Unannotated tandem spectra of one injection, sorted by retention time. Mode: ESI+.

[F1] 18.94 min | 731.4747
m/z (Th),Abund
312.660,541
343.209,427
590.335,566
627.025,425
643.206,999
649.380,426
681.804,441
690.898,457
691.533,427
702.069,436
706.235,539
710.272,468
712.849,510
729.404,436

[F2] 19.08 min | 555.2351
m/z (Th),Abund
211.028,322
285.147,273
306.855,79
311.178,299
327.177,85
384.678,178
434.193,121
461.242,538
478.022,171
483.444,122
490.084,154
509.361,53
537.189,593
538.288,999

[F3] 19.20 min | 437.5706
m/z (Th),Abund
133.053,304
177.084,468
281.333,691
300.147,552
311.157,999
312.204,479
313.198,392
335.209,407
351.209,289
363.279,367
367.116,620
400.303,711
401.335,536
419.053,506

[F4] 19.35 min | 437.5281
m/z (Th),Abund
149.111,615
175.142,448
210.990,350
299.116,369
303.147,349
311.294,479
338.241,457
339.296,999
340.116,548
381.297,621
389.991,570
393.272,391
417.969,487
419.354,608

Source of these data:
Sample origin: Fungi
Acquired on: amaZon X
Preparation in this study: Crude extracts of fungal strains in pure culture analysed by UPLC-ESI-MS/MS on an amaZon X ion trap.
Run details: method: UPLC-ESI-MS/MS, amaZon X; setting: root endosphere isolate; material: crude extract of pure fungal culture
Title: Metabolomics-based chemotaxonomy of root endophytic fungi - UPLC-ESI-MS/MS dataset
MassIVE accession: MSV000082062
